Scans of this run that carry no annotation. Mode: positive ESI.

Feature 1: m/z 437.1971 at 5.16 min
# m/z (Th), Height
178.162, 80
266.081, 84
297.240, 92
392.153, 135
400.138, 78
406.746, 88
407.117, 139
414.158, 129
415.162, 76
437.197, 999

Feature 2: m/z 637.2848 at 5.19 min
# m/z (Th), Height
197.131, 107
255.179, 74
321.160, 95
343.127, 86
353.168, 107
508.296, 84
517.241, 76
577.234, 142
635.301, 80
637.290, 999

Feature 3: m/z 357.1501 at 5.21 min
# m/z (Th), Height
118.980, 89
120.060, 96
121.103, 115
159.005, 96
177.023, 132
253.189, 89
313.180, 89
314.185, 152
339.224, 115
357.146, 999

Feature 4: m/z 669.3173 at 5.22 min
# m/z (Th), Height
166.097, 71
343.126, 75
357.040, 117
357.147, 999
358.151, 217
359.141, 109
375.156, 86
571.351, 162
667.352, 81
669.317, 195

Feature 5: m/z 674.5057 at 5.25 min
# m/z (Th), Height
117.092, 289
123.084, 225
165.089, 215
240.085, 196
343.128, 206
357.150, 534
437.247, 230
499.323, 318
671.444, 235
674.510, 999

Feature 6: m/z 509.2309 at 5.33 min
# m/z (Th), Height
247.170, 114
253.222, 114
257.818, 107
329.179, 235
337.270, 114
389.228, 107
449.212, 221
465.179, 117
485.260, 144
509.235, 999

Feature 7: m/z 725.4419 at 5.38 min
# m/z (Th), Height
133.084, 48
177.108, 37
413.267, 999
414.270, 220
415.282, 39
543.265, 40
646.321, 41
663.308, 38
667.304, 73
723.314, 180

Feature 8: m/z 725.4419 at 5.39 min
# m/z (Th), Height
285.175, 38
345.208, 33
355.270, 51
373.272, 33
413.267, 999
414.268, 164
544.279, 38
667.289, 77
722.400, 33
723.326, 60

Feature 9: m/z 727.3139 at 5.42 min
# m/z (Th), Height
225.164, 107
413.266, 999
414.270, 315
487.223, 113
607.270, 105
665.309, 85
667.301, 222
669.317, 93
725.331, 337
727.320, 629

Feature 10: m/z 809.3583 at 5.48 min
# m/z (Th), Height
177.108, 143
201.111, 170
252.980, 157
382.913, 184
525.247, 150
625.390, 164
689.326, 133
729.398, 184
751.347, 215
809.360, 999

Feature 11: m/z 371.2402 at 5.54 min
# m/z (Th), Height
81.067, 5
91.052, 5
197.801, 6
243.006, 5
250.131, 5
307.308, 5
328.203, 10
347.217, 6
369.223, 11
371.241, 999

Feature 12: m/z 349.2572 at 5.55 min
# m/z (Th), Height
81.071, 81
95.084, 133
151.146, 200
152.151, 74
195.121, 38
199.170, 999
200.174, 163
211.169, 58
212.169, 53
271.188, 172

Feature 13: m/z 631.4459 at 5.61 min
# m/z (Th), Height
89.059, 42
133.085, 77
177.112, 31
199.169, 999
200.172, 138
613.417, 192
614.420, 66
631.447, 246

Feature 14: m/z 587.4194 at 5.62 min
# m/z (Th), Height
89.059, 67
133.085, 53
199.169, 999
200.173, 123
569.388, 154
570.393, 42
587.421, 109

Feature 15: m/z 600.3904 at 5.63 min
# m/z (Th), Height
157.102, 58
166.087, 55
171.137, 102
189.046, 66
199.168, 999
200.153, 72
200.175, 65
279.153, 55
488.207, 63
600.395, 484

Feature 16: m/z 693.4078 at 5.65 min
# m/z (Th), Height
133.084, 60
349.188, 125
350.186, 103
364.202, 75
368.222, 59
371.161, 271
481.260, 77
635.385, 78
691.460, 57
693.408, 999

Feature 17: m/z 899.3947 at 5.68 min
# m/z (Th), Height
89.057, 163
157.099, 193
237.155, 166
337.215, 186
338.229, 183
570.878, 169
840.370, 193
895.380, 159
897.408, 813
899.397, 999

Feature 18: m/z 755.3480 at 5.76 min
# m/z (Th), Height
133.089, 145
183.119, 155
393.237, 200
515.258, 228
635.303, 188
693.349, 424
695.322, 305
695.370, 174
753.370, 832
755.356, 999

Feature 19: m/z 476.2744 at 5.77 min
# m/z (Th), Height
162.984, 80
171.904, 85
313.272, 237
415.210, 133
433.240, 477
434.230, 177
455.185, 85
472.185, 111
473.273, 104
476.278, 999

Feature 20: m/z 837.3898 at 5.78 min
# m/z (Th), Height
239.150, 159
477.270, 133
657.326, 119
737.495, 133
738.509, 119
777.359, 207
779.375, 115
813.158, 181
834.395, 127
837.390, 999

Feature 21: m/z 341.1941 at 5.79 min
# m/z (Th), Height
79.055, 62
87.040, 68
91.056, 70
125.065, 100
139.022, 60
199.041, 136
209.051, 60
211.214, 81
335.169, 87
341.195, 999

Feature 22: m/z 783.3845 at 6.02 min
# m/z (Th), Height
89.059, 223
133.085, 360
601.328, 137
661.352, 164
721.366, 322
723.351, 424
779.376, 376
780.390, 545
781.397, 690
783.386, 999

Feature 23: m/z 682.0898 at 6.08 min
# m/z (Th), Height
89.059, 873
133.084, 906
166.089, 376
177.113, 750
291.229, 434
451.230, 341
679.424, 481
680.099, 818
680.430, 957
682.086, 999

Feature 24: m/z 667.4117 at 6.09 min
# m/z (Th), Height
87.044, 253
89.058, 636
124.082, 250
133.085, 999
177.113, 447
291.233, 208
407.208, 196
665.425, 393
665.759, 262
667.411, 550

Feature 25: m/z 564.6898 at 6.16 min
# m/z (Th), Height
89.059, 999
102.066, 291
121.064, 245
133.086, 754
166.089, 279
177.111, 827
221.138, 263
247.206, 327
291.232, 348
564.684, 280

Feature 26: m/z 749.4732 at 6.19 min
# m/z (Th), Height
89.059, 143
133.085, 176
177.112, 81
227.200, 999
228.203, 177
746.526, 380
746.974, 218
747.477, 226
747.530, 167
747.973, 95

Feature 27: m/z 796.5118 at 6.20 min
# m/z (Th), Height
89.059, 21
133.085, 36
227.200, 33
228.205, 30
595.332, 22
793.477, 129
793.979, 105
794.483, 45
794.979, 29
796.512, 999

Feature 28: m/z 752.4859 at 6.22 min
# m/z (Th), Height
133.085, 22
177.112, 18
227.201, 26
228.204, 20
265.164, 16
551.301, 27
749.450, 86
749.953, 73
750.453, 46
752.486, 999

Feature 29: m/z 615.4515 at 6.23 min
# m/z (Th), Height
89.059, 52
133.085, 70
177.112, 43
227.200, 999
228.204, 156
597.421, 170
598.424, 52
615.451, 199

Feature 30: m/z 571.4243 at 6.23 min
# m/z (Th), Height
89.059, 39
133.085, 56
227.201, 999
228.204, 152
553.394, 126
554.398, 34
571.425, 79

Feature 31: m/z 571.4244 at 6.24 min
# m/z (Th), Height
89.059, 42
133.086, 44
227.200, 999
228.204, 155
553.396, 132
554.399, 38
571.425, 75

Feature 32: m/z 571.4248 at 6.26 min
# m/z (Th), Height
89.059, 44
133.085, 48
227.200, 999
228.204, 143
553.395, 144
554.399, 43
571.426, 86

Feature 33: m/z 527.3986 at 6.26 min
# m/z (Th), Height
89.059, 40
133.085, 40
227.200, 999
228.204, 162
509.369, 146
510.372, 43
527.398, 54

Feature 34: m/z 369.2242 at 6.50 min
# m/z (Th), Height
89.059, 71
133.085, 112
147.078, 84
191.175, 68
227.128, 124
227.152, 94
305.826, 71
367.253, 71
367.338, 140
369.224, 999

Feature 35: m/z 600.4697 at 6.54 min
# m/z (Th), Height
89.058, 241
117.091, 133
133.084, 187
177.111, 213
303.232, 161
311.200, 190
366.226, 136
583.453, 335
598.359, 143
600.472, 999

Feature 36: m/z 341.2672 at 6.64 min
# m/z (Th), Height
114.124, 61
121.103, 69
124.116, 71
128.952, 78
135.114, 39
260.226, 73
299.302, 69
323.259, 56
341.264, 999

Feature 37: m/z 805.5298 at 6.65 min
# m/z (Th), Height
89.059, 69
93.071, 64
131.088, 106
133.083, 131
157.099, 59
369.284, 80
801.573, 61
802.504, 63
803.993, 75
805.527, 999

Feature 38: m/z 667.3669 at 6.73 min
# m/z (Th), Height
89.058, 75
133.084, 118
427.275, 62
487.306, 78
547.322, 129
605.368, 123
607.351, 130
608.339, 71
665.389, 232
667.365, 999

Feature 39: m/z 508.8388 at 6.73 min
# m/z (Th), Height
89.058, 106
124.039, 96
133.087, 276
227.206, 101
255.233, 999
256.239, 197
447.277, 103
507.294, 168
507.324, 144
508.835, 110

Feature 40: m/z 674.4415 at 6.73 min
# m/z (Th), Height
80.055, 287
81.068, 365
89.058, 602
133.086, 598
199.130, 351
221.144, 329
241.187, 265
323.878, 301
671.431, 402
674.446, 999

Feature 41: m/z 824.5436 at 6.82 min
# m/z (Th), Height
255.233, 47
256.235, 38
257.236, 13
595.331, 34
820.591, 26
821.596, 12
824.543, 999

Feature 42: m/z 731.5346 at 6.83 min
# m/z (Th), Height
89.059, 46
133.086, 69
255.232, 999
256.235, 166
257.235, 31
713.505, 101
731.535, 261

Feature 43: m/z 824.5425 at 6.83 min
# m/z (Th), Height
255.232, 26
256.234, 33
595.327, 19
820.501, 11
820.583, 20
822.582, 13
824.543, 999

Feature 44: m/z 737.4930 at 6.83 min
# m/z (Th), Height
735.487, 999
737.493, 110

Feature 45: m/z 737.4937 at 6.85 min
# m/z (Th), Height
735.487, 999
737.493, 110

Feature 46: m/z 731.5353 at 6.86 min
# m/z (Th), Height
89.059, 57
133.086, 73
177.111, 30
255.232, 999
256.236, 141
713.499, 55
731.536, 186

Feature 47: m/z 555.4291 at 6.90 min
# m/z (Th), Height
89.060, 30
133.085, 31
255.232, 999
256.235, 206
257.237, 37
537.399, 157
538.404, 53
555.429, 63

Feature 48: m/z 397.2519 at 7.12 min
# m/z (Th), Height
179.139, 69
239.007, 93
261.257, 84
302.864, 55
311.119, 55
335.293, 65
358.172, 60
370.216, 62
395.170, 65
397.256, 999

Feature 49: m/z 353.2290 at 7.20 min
# m/z (Th), Height
85.100, 73
117.066, 36
146.107, 46
237.148, 34
244.881, 38
295.280, 61
319.300, 38
331.302, 212
349.290, 48
353.233, 999

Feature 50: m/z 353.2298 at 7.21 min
# m/z (Th), Height
79.019, 97
109.099, 102
117.074, 77
121.100, 80
184.052, 77
233.197, 80
319.768, 87
331.291, 135
332.309, 85
353.231, 999

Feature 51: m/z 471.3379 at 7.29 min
# m/z (Th), Height
85.060, 268
89.061, 999
124.089, 278
264.230, 247
265.160, 288
291.187, 309
303.132, 257
313.191, 453
325.278, 299
469.314, 329

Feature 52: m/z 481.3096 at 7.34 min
# m/z (Th), Height
89.059, 92
95.087, 44
133.085, 238
177.111, 109
199.129, 48
283.263, 696
284.264, 170
285.268, 51
479.324, 57
481.307, 999

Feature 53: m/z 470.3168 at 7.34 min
# m/z (Th), Height
85.100, 80
89.058, 127
120.075, 64
210.114, 62
219.216, 102
239.234, 71
283.226, 153
283.262, 999
284.268, 217
386.363, 69

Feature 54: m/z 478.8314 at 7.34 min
# m/z (Th), Height
85.102, 50
89.058, 203
133.085, 156
166.099, 47
177.112, 67
186.123, 41
199.169, 43
239.239, 56
283.263, 999
284.265, 97

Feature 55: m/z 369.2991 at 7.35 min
# m/z (Th), Height
93.069, 62
133.088, 62
195.065, 46
201.007, 94
227.092, 70
310.310, 59
312.201, 86
369.295, 999

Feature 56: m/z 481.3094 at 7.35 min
# m/z (Th), Height
89.060, 53
133.087, 76
177.112, 52
221.140, 33
239.241, 21
283.263, 460
284.269, 111
478.818, 22
479.333, 29
481.308, 999

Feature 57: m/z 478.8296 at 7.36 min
# m/z (Th), Height
89.059, 234
133.085, 103
218.104, 55
228.754, 57
239.236, 123
283.263, 999
284.271, 214
302.059, 63
308.227, 67
309.185, 63

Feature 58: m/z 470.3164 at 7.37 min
# m/z (Th), Height
124.123, 69
133.083, 119
138.136, 68
144.079, 106
158.111, 58
237.214, 88
239.226, 75
283.263, 999
284.271, 100
344.669, 73

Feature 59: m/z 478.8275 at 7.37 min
# m/z (Th), Height
85.102, 106
133.085, 213
177.114, 232
199.166, 123
232.131, 97
237.759, 74
243.292, 72
283.262, 999
284.265, 230
470.322, 185

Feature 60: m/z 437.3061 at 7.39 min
# m/z (Th), Height
89.058, 104
98.984, 662
109.103, 96
133.084, 382
177.111, 239
208.152, 87
283.264, 999
284.263, 200
317.241, 87
377.262, 126

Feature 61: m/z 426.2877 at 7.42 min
# m/z (Th), Height
83.085, 466
89.060, 699
95.084, 566
128.105, 583
149.131, 433
153.083, 466
239.241, 999
283.267, 749
389.344, 500
424.198, 466

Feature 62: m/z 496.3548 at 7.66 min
# m/z (Th), Height
80.055, 204
89.056, 437
98.985, 381
99.080, 246
133.081, 256
150.117, 195
177.113, 418
199.128, 269
212.250, 200
283.262, 999

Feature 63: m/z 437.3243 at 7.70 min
# m/z (Th), Height
90.062, 32
97.100, 34
98.984, 505
122.109, 35
133.085, 26
137.135, 33
186.109, 26
293.828, 41
435.319, 33
437.326, 999

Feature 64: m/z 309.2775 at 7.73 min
# m/z (Th), Height
155.108, 61
266.259, 172
272.884, 73
309.282, 999

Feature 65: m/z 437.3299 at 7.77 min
# m/z (Th), Height
87.044, 47
98.984, 661
116.991, 59
173.106, 31
203.178, 27
267.169, 48
422.351, 28
435.187, 28
435.298, 46
437.323, 999

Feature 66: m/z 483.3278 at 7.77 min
# m/z (Th), Height
89.060, 30
173.115, 39
179.103, 36
364.252, 44
481.246, 48
481.351, 999
483.331, 212

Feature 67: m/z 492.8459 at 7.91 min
# m/z (Th), Height
89.059, 264
124.063, 45
124.078, 59
133.084, 141
177.110, 56
267.274, 52
297.284, 95
309.191, 51
311.298, 999
312.305, 162

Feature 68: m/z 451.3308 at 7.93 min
# m/z (Th), Height
79.905, 91
89.058, 236
133.085, 330
171.140, 155
175.095, 93
183.175, 182
227.201, 249
311.292, 999
312.260, 101
416.277, 98

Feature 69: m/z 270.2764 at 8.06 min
# m/z (Th), Height
84.083, 188
105.072, 59
109.097, 125
168.185, 102
252.267, 66
253.992, 69
266.181, 105
270.278, 999

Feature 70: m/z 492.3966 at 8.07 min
# m/z (Th), Height
104.030, 95
157.968, 123
173.121, 129
215.183, 77
239.140, 77
283.265, 95
311.083, 83
311.293, 999
312.299, 359
378.176, 75

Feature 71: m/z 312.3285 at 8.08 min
# m/z (Th), Height
85.098, 60
93.069, 69
111.114, 74
153.114, 67
160.972, 67
270.279, 97
271.284, 79
272.283, 62
310.309, 120
312.325, 999

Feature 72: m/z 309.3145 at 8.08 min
# m/z (Th), Height
97.100, 999
203.881, 322
270.275, 491
307.202, 559

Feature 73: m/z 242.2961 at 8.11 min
# m/z (Th), Height
141.166, 766
202.893, 799
240.226, 999

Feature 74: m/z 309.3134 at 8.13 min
# m/z (Th), Height
81.066, 163
85.100, 176
97.068, 189
97.100, 207
109.093, 170
173.142, 295
201.866, 132
204.881, 207
251.248, 138
309.317, 999

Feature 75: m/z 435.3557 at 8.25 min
# m/z (Th), Height
98.983, 999
116.994, 124
251.241, 31
433.302, 119

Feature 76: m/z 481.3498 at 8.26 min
# m/z (Th), Height
85.103, 102
87.044, 89
133.083, 96
175.149, 105
312.316, 156
313.271, 112
382.182, 112
421.174, 86
478.425, 89
481.353, 999

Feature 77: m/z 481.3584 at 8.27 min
# m/z (Th), Height
212.984, 342
219.162, 357
244.042, 357
353.231, 371
361.322, 999
363.990, 328
422.827, 314
478.474, 228
479.332, 314

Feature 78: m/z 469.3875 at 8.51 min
# m/z (Th), Height
90.058, 80
120.985, 91
153.164, 75
239.142, 85
381.132, 99
466.534, 288
467.326, 226
467.365, 115
467.512, 75
469.381, 999

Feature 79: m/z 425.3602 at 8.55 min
# m/z (Th), Height
81.069, 42
117.094, 71
118.098, 36
119.090, 34
175.131, 34
385.347, 37
419.996, 46
423.089, 49
423.308, 70
425.358, 999

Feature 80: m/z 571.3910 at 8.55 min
# m/z (Th), Height
81.031, 212
99.080, 117
115.111, 194
117.090, 161
173.154, 212
214.157, 191
231.193, 111
233.178, 120
272.195, 114
569.405, 999

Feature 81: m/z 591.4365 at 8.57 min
# m/z (Th), Height
103.034, 104
117.091, 221
160.108, 140
215.123, 124
227.199, 223
310.311, 152
311.296, 999
312.298, 226
313.298, 165
589.387, 112

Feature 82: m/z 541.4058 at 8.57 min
# m/z (Th), Height
87.044, 270
101.096, 105
115.114, 92
199.138, 235
283.270, 239
359.293, 102
388.172, 150
538.341, 99
538.531, 162
541.411, 999

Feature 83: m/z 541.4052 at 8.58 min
# m/z (Th), Height
87.042, 175
282.284, 172
283.276, 187
285.297, 98
302.300, 123
331.264, 113
470.531, 120
539.397, 368
539.548, 120
541.404, 999

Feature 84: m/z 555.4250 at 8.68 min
# m/z (Th), Height
87.042, 55
141.084, 33
147.120, 27
202.136, 29
227.198, 48
255.242, 31
320.219, 31
548.074, 34
553.420, 37
555.427, 999

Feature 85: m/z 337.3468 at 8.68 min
# m/z (Th), Height
81.067, 108
83.086, 86
111.118, 64
125.092, 110
153.125, 66
199.178, 79
275.166, 69
277.255, 66
321.328, 66
337.343, 999

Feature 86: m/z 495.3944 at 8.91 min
# m/z (Th), Height
93.068, 55
98.983, 999
116.997, 127
175.147, 57
267.169, 556
268.177, 170
435.356, 182
436.357, 87
457.342, 182
468.191, 67

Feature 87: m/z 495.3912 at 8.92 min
# m/z (Th), Height
87.043, 50
98.983, 999
116.996, 98
183.136, 52
221.097, 52
267.171, 316
435.360, 105
436.362, 55
457.355, 97
493.539, 97

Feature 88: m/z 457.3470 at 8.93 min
# m/z (Th), Height
107.085, 67
135.120, 103
147.120, 97
177.162, 112
187.091, 91
223.117, 73
373.725, 70
438.100, 76
455.349, 112
457.342, 999

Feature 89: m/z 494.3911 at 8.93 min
# m/z (Th), Height
80.976, 62
98.984, 999
111.118, 64
127.148, 47
183.209, 51
267.172, 316
273.802, 65
404.404, 51
435.360, 201
457.331, 48

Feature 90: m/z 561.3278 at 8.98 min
# m/z (Th), Height
124.087, 67
281.292, 85
282.279, 741
299.304, 98
309.327, 119
310.310, 999
311.310, 63
327.333, 94
559.379, 208
561.324, 198

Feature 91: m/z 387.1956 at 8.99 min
# m/z (Th), Height
123.115, 87
203.072, 90
241.233, 93
245.200, 93
270.217, 130
339.340, 183
385.257, 174
385.290, 99
385.338, 115
387.199, 999

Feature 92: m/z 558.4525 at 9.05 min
# m/z (Th), Height
81.065, 211
87.046, 489
95.085, 211
122.060, 182
124.085, 999
133.083, 270
146.117, 328
185.159, 211
373.084, 197
556.355, 270

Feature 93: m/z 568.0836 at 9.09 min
# m/z (Th), Height
281.294, 160
282.280, 735
283.283, 172
299.307, 186
309.327, 186
310.311, 859
311.313, 205
327.334, 165
565.568, 999
566.571, 416

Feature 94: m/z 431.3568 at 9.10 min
# m/z (Th), Height
98.983, 999
149.059, 39
165.094, 36
167.073, 54
207.101, 60
267.177, 100
429.283, 85
429.381, 38
431.352, 295

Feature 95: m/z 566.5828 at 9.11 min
# m/z (Th), Height
175.130, 46
281.296, 150
282.279, 897
283.283, 237
299.305, 212
309.326, 127
310.311, 999
311.312, 220
327.337, 136
328.345, 37

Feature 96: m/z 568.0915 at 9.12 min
# m/z (Th), Height
281.295, 130
282.280, 999
283.281, 175
299.305, 237
309.325, 169
310.311, 886
311.315, 265
327.336, 193
565.568, 776
566.570, 354

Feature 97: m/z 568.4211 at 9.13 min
# m/z (Th), Height
281.294, 275
282.278, 888
283.281, 272
299.307, 187
309.326, 177
310.311, 999
311.314, 299
327.339, 174
565.567, 925
566.569, 442

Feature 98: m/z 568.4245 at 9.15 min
# m/z (Th), Height
281.296, 124
282.280, 867
283.282, 223
299.305, 219
309.325, 189
310.311, 999
311.313, 202
327.340, 150
565.567, 851
566.570, 414

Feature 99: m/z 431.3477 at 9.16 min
# m/z (Th), Height
98.983, 999
116.994, 41
165.080, 39
167.070, 275
193.085, 62
221.117, 42
267.175, 52
429.288, 89
429.375, 44
431.349, 514

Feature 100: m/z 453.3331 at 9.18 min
# m/z (Th), Height
98.983, 69
140.144, 71
175.102, 57
187.036, 438
188.044, 57
205.045, 75
412.405, 33
450.413, 49
451.078, 35
453.331, 999

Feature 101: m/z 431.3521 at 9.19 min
# m/z (Th), Height
85.098, 72
98.983, 999
116.994, 95
151.074, 115
165.089, 109
167.070, 368
179.071, 95
207.101, 127
429.285, 149
431.356, 752

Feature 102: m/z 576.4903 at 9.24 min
# m/z (Th), Height
133.086, 88
227.200, 999
252.232, 70
255.232, 156
291.218, 136
296.263, 98
310.301, 152
311.221, 72
559.447, 102
573.357, 110

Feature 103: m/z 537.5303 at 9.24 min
# m/z (Th), Height
87.041, 115
133.088, 104
198.912, 110
281.297, 203
282.278, 999
283.284, 355
284.280, 97
297.287, 94
299.320, 94
312.252, 99

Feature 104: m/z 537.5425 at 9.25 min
# m/z (Th), Height
87.042, 147
198.914, 165
238.166, 121
281.295, 252
282.279, 999
283.279, 173
296.236, 92
299.309, 364
355.074, 147
511.846, 94

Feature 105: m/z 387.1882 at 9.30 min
# m/z (Th), Height
116.052, 314
121.100, 281
146.105, 370
268.304, 325
287.177, 303
339.301, 258
341.198, 999
342.194, 224
372.233, 359
385.282, 920

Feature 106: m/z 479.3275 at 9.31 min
# m/z (Th), Height
98.983, 999
99.988, 49
116.994, 114
145.081, 44
245.300, 44
267.167, 222
435.280, 48
435.362, 195
436.358, 78
479.328, 114

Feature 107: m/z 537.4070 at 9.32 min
# m/z (Th), Height
87.046, 276
89.058, 158
198.907, 109
281.293, 562
282.277, 769
283.287, 221
299.305, 184
535.326, 210
535.363, 195
537.411, 999

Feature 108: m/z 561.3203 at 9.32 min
# m/z (Th), Height
124.085, 301
175.132, 97
282.280, 574
299.304, 126
309.325, 147
310.310, 634
327.338, 152
559.385, 999
559.508, 102
561.323, 987

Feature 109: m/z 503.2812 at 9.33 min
# m/z (Th), Height
125.130, 57
310.313, 67
315.268, 50
417.158, 50
439.029, 67
461.402, 72
501.261, 50
501.305, 53
501.362, 99
503.288, 999

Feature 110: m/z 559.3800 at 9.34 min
# m/z (Th), Height
87.045, 260
124.038, 148
124.088, 599
125.068, 117
125.093, 194
189.166, 120
503.310, 124
556.401, 214
557.365, 132
559.378, 999

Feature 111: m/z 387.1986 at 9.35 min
# m/z (Th), Height
107.082, 87
109.064, 89
113.120, 84
133.086, 154
152.113, 100
184.169, 73
283.159, 117
341.191, 123
385.260, 299
387.196, 999

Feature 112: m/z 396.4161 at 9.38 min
# m/z (Th), Height
88.112, 72
119.087, 82
172.176, 88
182.094, 82
190.898, 77
227.201, 53
248.129, 98
255.164, 77
394.221, 50
396.418, 999

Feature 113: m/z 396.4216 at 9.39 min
# m/z (Th), Height
157.100, 49
165.165, 70
172.170, 105
256.265, 49
299.272, 49
310.315, 63
349.063, 59
378.348, 72
394.338, 59
396.423, 999

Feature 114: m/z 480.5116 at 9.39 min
# m/z (Th), Height
87.043, 113
98.986, 525
118.995, 74
139.002, 89
142.120, 80
168.180, 98
228.231, 92
243.253, 136
465.398, 116
480.517, 999

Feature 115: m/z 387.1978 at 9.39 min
# m/z (Th), Height
105.069, 68
226.049, 58
255.230, 58
339.358, 61
341.195, 66
371.226, 73
385.257, 136
385.311, 81
385.351, 96
387.195, 999

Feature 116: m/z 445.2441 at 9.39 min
# m/z (Th), Height
149.025, 97
192.134, 104
221.137, 104
311.307, 84
329.148, 91
359.060, 84
359.273, 133
399.231, 149
443.338, 412
445.238, 999

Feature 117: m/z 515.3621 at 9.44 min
# m/z (Th), Height
98.984, 46
147.127, 49
176.957, 44
239.114, 44
283.260, 60
436.996, 51
475.408, 47
512.517, 96
513.409, 59
515.355, 999

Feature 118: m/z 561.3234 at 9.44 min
# m/z (Th), Height
98.976, 97
124.085, 653
195.148, 125
282.277, 468
299.303, 230
310.312, 336
327.340, 135
514.854, 103
559.384, 999
561.320, 522

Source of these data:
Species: Homo sapiens
MS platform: maXis impact HD
Method: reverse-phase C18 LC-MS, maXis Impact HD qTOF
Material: stool (fecal swab)
Extract: 90% ethanol-water
Data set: American Gut Phase 1 - Metabolomics
Accession: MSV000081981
